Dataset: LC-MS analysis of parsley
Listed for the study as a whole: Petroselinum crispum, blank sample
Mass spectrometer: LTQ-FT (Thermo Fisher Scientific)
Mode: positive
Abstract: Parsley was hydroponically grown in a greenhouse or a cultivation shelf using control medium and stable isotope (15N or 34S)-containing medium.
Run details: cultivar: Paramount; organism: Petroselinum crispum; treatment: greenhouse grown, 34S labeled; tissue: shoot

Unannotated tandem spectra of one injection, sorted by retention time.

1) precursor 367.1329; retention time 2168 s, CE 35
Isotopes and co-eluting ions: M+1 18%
115.998 (5), 192.196 (5), 203.127 (18), 207.112 (6), 223.186 (5), 308.066 (6), 317.801 (20), 323.335 (15), 330.306 (22), 335.223 (4), 348.403 (100), 349.388 (47), 352.231 (7)

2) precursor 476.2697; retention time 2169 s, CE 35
147.065 (8), 165.025 (10), 279.119 (17), 297.115 (100), 308.969 (8), 326.753 (12)

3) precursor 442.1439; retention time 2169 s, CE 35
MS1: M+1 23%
424.181 (100), 425.155 (11)

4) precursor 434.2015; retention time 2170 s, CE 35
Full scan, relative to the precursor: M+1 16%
161.153 (5), 190.053 (4), 208.123 (4), 271.137 (41), 272.205 (100), 283.158 (5), 344.383 (5), 361.808 (11), 374.743 (11), 375.888 (5), 380.960 (4), 398.333 (10), 399.091 (8), 415.332 (6), 416.206 (51)

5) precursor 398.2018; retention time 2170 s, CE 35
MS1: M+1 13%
126.047 (7), 148.889 (8), 156.029 (16), 156.992 (14), 184.080 (7), 185.183 (7), 201.104 (25), 218.142 (12), 218.935 (6), 227.940 (7), 245.258 (7), 271.084 (10), 277.248 (7), 298.292 (19), 299.015 (7), 306.320 (6), 318.322 (8), 324.091 (6), 336.395 (14), 344.370 (15), 351.199 (62), 352.415 (16), 353.121 (44), 356.190 (17), 357.048 (7), 368.144 (6), 370.034 (8), 380.293 (100)

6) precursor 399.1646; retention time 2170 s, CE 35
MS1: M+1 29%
130.985 (17), 161.097 (5), 163.044 (61), 168.932 (4), 201.003 (8), 219.075 (19), 237.039 (100), 317.362 (7), 327.408 (4), 351.191 (7), 380.665 (7), 381.381 (11)

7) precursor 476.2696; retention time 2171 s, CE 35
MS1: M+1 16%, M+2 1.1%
165.046 (4), 279.049 (8), 297.117 (100), 326.884 (4)

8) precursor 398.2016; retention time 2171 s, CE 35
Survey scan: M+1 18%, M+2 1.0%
127.107 (8), 145.124 (12), 153.041 (11), 176.979 (8), 219.005 (8), 237.300 (8), 246.290 (8), 271.265 (15), 272.231 (12), 277.120 (11), 282.151 (20), 307.075 (14), 310.190 (19), 315.268 (10), 322.139 (10), 323.252 (29), 327.223 (7), 338.062 (19), 347.967 (17), 350.343 (14), 353.063 (26), 370.152 (39), 371.244 (17), 374.064 (10), 374.979 (15), 380.230 (100), 383.781 (22), 389.279 (21)

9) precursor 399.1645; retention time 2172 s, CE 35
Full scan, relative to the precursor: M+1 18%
131.046 (25), 161.031 (4), 163.057 (69), 201.126 (12), 205.042 (6), 219.081 (14), 237.114 (100), 381.419 (12)

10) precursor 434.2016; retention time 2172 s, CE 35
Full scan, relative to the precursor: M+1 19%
141.974 (5), 147.166 (4), 254.321 (7), 271.157 (32), 272.189 (100), 344.129 (9), 353.400 (5), 362.241 (10), 381.085 (5), 385.235 (4), 398.705 (11), 403.806 (6), 411.708 (6), 415.477 (8), 416.264 (45), 417.127 (8)

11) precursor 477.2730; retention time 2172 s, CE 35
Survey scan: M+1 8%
297.149 (55), 298.097 (100)

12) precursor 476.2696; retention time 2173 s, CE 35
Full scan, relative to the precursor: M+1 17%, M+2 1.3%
279.053 (4), 297.121 (100)

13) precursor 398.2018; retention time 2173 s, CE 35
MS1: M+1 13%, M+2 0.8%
150.116 (8), 171.943 (7), 177.130 (7), 181.148 (8), 190.064 (6), 201.108 (8), 202.154 (16), 206.882 (10), 218.852 (11), 228.794 (20), 236.143 (6), 259.026 (8), 283.757 (6), 294.855 (37), 312.845 (6), 317.050 (6), 319.052 (7), 323.223 (7), 336.380 (7), 344.225 (10), 350.434 (17), 362.352 (16), 369.187 (10), 370.341 (20), 380.288 (100), 381.031 (5)

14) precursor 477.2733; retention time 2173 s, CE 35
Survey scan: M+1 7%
297.151 (51), 298.149 (100)

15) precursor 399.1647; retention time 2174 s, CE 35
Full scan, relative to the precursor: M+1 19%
131.018 (25), 163.087 (74), 201.031 (9), 205.173 (6), 219.104 (12), 237.090 (100), 381.144 (10)

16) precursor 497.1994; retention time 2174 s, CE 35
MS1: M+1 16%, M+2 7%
317.028 (10), 326.281 (8), 333.326 (6), 334.245 (4), 335.234 (73), 336.146 (4), 365.045 (9), 379.238 (6), 401.196 (4), 407.168 (6), 419.212 (13), 436.285 (4), 437.236 (71), 455.237 (100), 461.223 (14), 478.679 (22), 479.334 (98), 487.986 (4)

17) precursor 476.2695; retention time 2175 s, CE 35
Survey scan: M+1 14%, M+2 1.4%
297.167 (50), 298.103 (100)

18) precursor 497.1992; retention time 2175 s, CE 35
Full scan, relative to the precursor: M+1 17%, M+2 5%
293.238 (4), 317.234 (5), 335.126 (79), 364.994 (6), 419.231 (11), 437.255 (42), 453.367 (8), 455.203 (100), 461.210 (13), 478.256 (10), 479.261 (78), 480.017 (4)

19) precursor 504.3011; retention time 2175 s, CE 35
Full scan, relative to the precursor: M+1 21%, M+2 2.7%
297.121 (100)

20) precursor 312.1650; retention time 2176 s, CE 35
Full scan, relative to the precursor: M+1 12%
162.927 (5), 187.874 (7), 194.229 (10), 199.017 (5), 218.255 (5), 225.039 (10), 240.193 (77), 247.998 (7), 252.208 (6), 265.991 (11), 276.007 (10), 280.145 (7), 284.173 (22), 293.918 (21), 294.696 (100), 297.055 (10), 298.306 (5)

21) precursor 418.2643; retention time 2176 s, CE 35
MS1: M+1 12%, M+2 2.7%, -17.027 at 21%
401.205 (100)

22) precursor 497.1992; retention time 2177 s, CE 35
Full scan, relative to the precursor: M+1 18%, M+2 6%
293.032 (9), 316.874 (7), 318.008 (10), 335.251 (100), 365.055 (6), 377.087 (6), 406.835 (7), 437.291 (61), 455.214 (73), 474.750 (5), 479.289 (22)

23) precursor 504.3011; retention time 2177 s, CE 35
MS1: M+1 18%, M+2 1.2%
297.109 (100)

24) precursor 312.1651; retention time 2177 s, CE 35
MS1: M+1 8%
130.011 (6), 180.121 (8), 240.094 (60), 280.117 (6), 282.272 (6), 294.359 (100), 295.101 (56), 297.193 (4)

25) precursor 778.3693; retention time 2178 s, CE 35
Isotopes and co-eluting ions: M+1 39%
285.128 (16), 296.970 (15), 320.156 (14), 343.168 (11), 378.146 (27), 453.100 (12), 467.133 (13), 482.278 (13), 493.203 (23), 512.831 (12), 544.867 (27), 561.881 (20), 589.969 (11), 598.154 (19), 601.430 (65), 602.386 (92), 613.855 (19), 616.273 (99), 628.364 (15), 645.325 (22), 646.452 (12), 649.313 (13), 654.307 (15), 689.032 (27), 703.743 (43), 724.285 (15), 730.091 (21), 760.268 (100)

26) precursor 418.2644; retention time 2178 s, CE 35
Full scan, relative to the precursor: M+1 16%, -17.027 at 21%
401.166 (100)

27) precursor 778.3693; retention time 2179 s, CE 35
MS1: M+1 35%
242.291 (9), 289.996 (9), 320.360 (15), 334.261 (9), 362.271 (18), 378.330 (34), 416.122 (11), 435.028 (17), 454.085 (32), 482.803 (19), 515.118 (14), 530.349 (10), 534.411 (14), 549.462 (28), 601.477 (36), 602.367 (69), 614.975 (9), 616.299 (54), 617.187 (17), 630.499 (9), 645.812 (18), 646.480 (10), 649.318 (11), 653.413 (12), 700.111 (10), 716.083 (14), 741.989 (15), 760.228 (100)

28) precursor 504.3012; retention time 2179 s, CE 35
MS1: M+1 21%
297.100 (100)

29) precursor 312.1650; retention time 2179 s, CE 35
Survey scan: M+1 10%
130.154 (6), 163.131 (9), 167.102 (5), 209.963 (5), 240.169 (100), 245.928 (7), 250.021 (10), 251.181 (5), 264.332 (9), 276.234 (12), 281.139 (9), 284.107 (8), 294.264 (52), 295.067 (33)

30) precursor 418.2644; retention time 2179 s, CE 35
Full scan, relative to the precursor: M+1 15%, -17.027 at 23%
401.284 (100)
